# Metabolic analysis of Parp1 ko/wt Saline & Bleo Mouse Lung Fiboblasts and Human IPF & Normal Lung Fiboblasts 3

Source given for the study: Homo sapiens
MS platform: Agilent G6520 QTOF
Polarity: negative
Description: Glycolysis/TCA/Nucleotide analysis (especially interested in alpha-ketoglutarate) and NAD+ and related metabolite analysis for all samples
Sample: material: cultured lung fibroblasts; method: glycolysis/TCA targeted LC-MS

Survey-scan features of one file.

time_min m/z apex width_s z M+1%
19.37 90.019 7.8e2 19 - -
19.37 379.985 6.5e2 9 - -
19.39 121.032 5.6e2 14 - -
19.41 305.020 7.9e2 7 - -
19.41 406.975 7.3e2 12 - -
19.41 578.950 5.0e2 7 - -
19.42 400.963 5.9e2 11 - -
19.44 1005.969 9.5e2 116 - -
19.44 244.948 8.7e2 11 - -
19.44 228.940 6.4e2 11 - -
19.44 299.002 5.6e2 9 - -
19.46 456.957 6.5e2 12 - -
19.46 454.889 5.6e2 8 - -
19.47 284.266 9.3e2 32 - -
19.47 431.117 7.8e2 9 - -
19.47 121.028 7.1e2 7 - -
19.47 364.911 6.2e2 6 - -
19.47 208.070 6.0e2 17 - -
19.49 287.961 1.0e3 10 - -
19.49 380.988 7.5e2 6 - -
19.51 235.176 5.9e2 9 - -
19.52 195.032 5.2e2 6 - -
19.54 235.181 6.8e2 24 - -
19.54 909.052 5.4e2 18 - -
19.56 418.919 9.0e2 11 - -
19.56 257.818 7.4e2 20 - -
19.56 234.918 7.3e2 9 - -
19.56 470.255 6.3e2 19 - -
19.57 285.099 1.1e3 17 - -
19.57 130.088 7.4e2 11 - -
19.57 1080.008 7.1e2 100 - -
19.59 411.077 7.7e2 18 - -
19.59 133.012 7.6e2 15 - -
19.59 272.881 7.0e2 13 - -
19.59 299.006 6.5e2 21 - -
19.59 374.972 6.2e2 9 - -
19.60 193.049 9.9e2 9 - -
19.60 909.046 5.1e2 7 - -
19.62 241.217 9.8e2 37 - -
19.62 263.049 5.3e2 17 - -
19.64 233.924 7.7e2 7 - -
19.64 259.923 5.1e2 7 - -
19.65 288.909 1.0e3 14 - -
19.65 255.819 6.6e2 14 - -
19.65 121.032 6.6e2 18 - -
19.65 503.276 6.5e2 26 - -
19.65 197.808 5.6e2 12 - -
19.65 343.067 5.5e2 18 - -
19.67 209.934 8.5e2 18 - -
19.69 635.352 5.9e2 31 - -
19.70 959.975 1.1e3 17 - -
19.70 489.280 6.7e2 45 - -
19.70 129.093 4.9e2 9 - -
19.72 260.918 5.8e2 15 - -
19.74 882.024 6.1e2 28 - -
19.74 382.895 5.7e2 27 - -
19.75 376.914 1.1e3 9 - -
19.75 257.924 8.9e2 31 - -
19.75 332.914 8.6e2 23 - -
19.75 478.882 7.9e2 20 - -
19.75 228.941 7.1e2 7 - -
19.77 324.929 9.1e2 14 - -
19.77 999.016 6.2e2 15 - -
19.77 138.925 5.7e2 15 - -
19.77 155.947 5.0e2 9 - -
19.77 709.942 4.9e2 78 - -
19.79 348.921 5.0e2 12 - -
19.80 288.906 8.8e2 11 - -
19.80 362.046 7.9e2 17 - -
19.80 401.906 5.0e2 19 - -
19.80 272.881 5.0e2 7 - -
19.82 361.035 7.0e2 19 - -
19.82 223.023 6.0e2 6 - -
19.82 292.892 5.8e2 16 - -
19.82 402.909 5.4e2 10 - -
19.82 635.361 5.1e2 17 - -
19.84 470.255 6.5e2 48 - -
19.84 1034.988 5.9e2 50 - -
19.85 227.943 9.4e2 13 - -
19.85 248.045 5.3e2 8 - -
19.87 192.957 5.7e2 22 - -
19.92 174.987 7.9e2 22 - -
19.92 433.295 6.7e2 29 - -
19.92 208.071 5.5e2 15 - -
19.94 324.923 5.9e2 8 - -
19.94 259.021 5.6e2 7 - -
19.95 281.245 4.9e2 13 - -
19.99 519.019 7.9e2 11 - -
19.99 856.980 7.2e2 52 - -
19.99 485.986 6.7e2 9 - -
19.99 436.057 5.6e2 14 - -
19.99 1010.017 5.0e2 52 - -
20.00 371.971 6.7e2 10 - -
20.00 300.015 6.4e2 12 - -
20.00 176.893 6.3e2 37 - -
20.00 408.009 6.1e2 10 - -
20.00 728.993 4.9e2 83 - -
20.02 116.026 1.1e3 12 - -
20.02 284.266 8.3e2 53 - -
20.02 121.031 7.3e2 28 - -
20.02 158.925 7.3e2 11 - -
20.02 227.200 6.7e2 19 - -
20.02 483.976 6.4e2 8 - -
20.02 346.055 5.6e2 9 - -
20.02 485.979 5.3e2 9 - -
20.02 868.050 5.1e2 10 - -
20.04 299.005 8.8e2 12 - -
20.04 1063.020 7.9e2 140 - -
20.04 439.035 5.4e2 14 - -
20.05 366.938 7.1e2 6 - -
20.05 1034.985 6.9e2 21 - -
20.05 177.042 5.4e2 21 - -
20.05 444.236 5.3e2 19 - -
20.07 235.177 6.3e2 11 - -
20.09 187.098 5.0e2 9 - -
20.10 305.021 6.9e2 10 - -
20.10 117.016 6.6e2 21 - -
20.12 335.901 5.7e2 10 - -
20.14 257.921 6.8e2 4 - -
20.14 263.050 5.2e2 11 - -
20.14 373.969 5.0e2 6 - -
20.14 281.248 5.0e2 5 - -
20.15 155.947 8.4e2 17 - -
20.15 209.064 5.7e2 13 - -
20.17 939.997 6.0e2 19 - -
20.17 134.044 5.6e2 23 - -
20.17 253.219 5.5e2 6 - -
20.17 209.067 5.4e2 28 - -
20.17 796.022 5.2e2 7 - -
20.20 219.845 5.8e2 27 - -
20.22 272.882 9.2e2 21 - -
20.22 197.808 7.9e2 9 - -
20.22 276.935 6.4e2 13 - -
20.23 208.072 6.8e2 12 - -
20.23 329.922 5.5e2 21 - -
20.25 115.075 9.3e2 21 - -
20.25 241.218 7.4e2 13 - -
20.25 299.003 7.1e2 25 - -
20.25 227.201 6.8e2 24 - -
20.25 311.910 6.2e2 6 - -
20.27 155.944 8.6e2 13 - -
20.27 332.913 8.5e2 39 - -
20.27 212.927 7.5e2 6 - -
20.27 255.821 7.4e2 39 - -
20.27 433.292 6.3e2 50 - -
20.27 116.024 5.5e2 22 - -
20.28 332.916 8.5e2 18 - -
20.28 331.915 6.3e2 23 - -
20.30 209.931 1.0e3 16 - -
20.30 257.926 9.4e2 16 - -
20.30 235.181 8.8e2 32 - -
20.30 260.920 6.4e2 29 - -
20.30 337.897 5.6e2 31 - -
20.30 129.089 5.0e2 21 - -
20.32 314.906 8.9e2 40 - -
20.32 364.886 6.7e2 16 - -
20.33 275.017 7.2e2 11 - -
20.33 313.910 5.5e2 26 - -
20.35 121.028 8.6e2 8 - -
20.37 982.299 1.0e3 12 - -
20.37 171.136 7.8e2 36 - -
20.37 1007.996 7.2e2 16 - -
20.37 343.070 6.1e2 28 - -
20.37 978.978 5.2e2 6 - -
20.38 1034.987 6.8e2 5 - -
20.38 248.043 5.9e2 4 - -
20.38 310.899 5.1e2 35 - -
20.40 177.037 6.0e2 13 - -
20.40 152.935 5.1e2 8 - -
20.42 196.902 6.1e2 18 - -
20.42 311.906 5.3e2 12 - -
20.43 241.216 8.0e2 50 - -
20.43 978.971 6.7e2 28 - -
20.43 117.015 6.5e2 15 - -
20.45 255.823 8.9e2 10 - -
20.45 489.282 8.0e2 52 - -
20.47 257.923 8.5e2 30 - -
20.47 292.890 7.0e2 37 - -
20.47 259.021 5.6e2 10 - -
20.47 211.928 5.0e2 15 - -
20.48 116.971 9.9e2 10 - -
20.48 276.931 7.1e2 14 - -
20.48 635.360 5.7e2 16 - -
20.50 339.150 5.7e2 9 - -
20.52 193.049 9.2e2 6 - -
20.52 259.017 5.5e2 12 - -
20.53 1005.971 9.7e2 34 - -
20.53 331.919 5.2e2 27 - -
20.55 176.044 1.0e3 108 - -
20.55 417.091 5.6e2 20 - -
20.55 248.039 5.2e2 9 - -
20.57 156.944 7.4e2 14 - -
20.57 275.018 5.5e2 9 - -
20.57 158.082 5.0e2 7 - -
20.57 1177.239 5.0e2 24 - -
20.58 116.027 6.0e2 11 - -
20.60 257.818 7.7e2 37 - -
20.60 635.353 6.9e2 50 - -
20.60 121.033 6.2e2 34 - -
20.62 332.918 8.2e2 8 - -
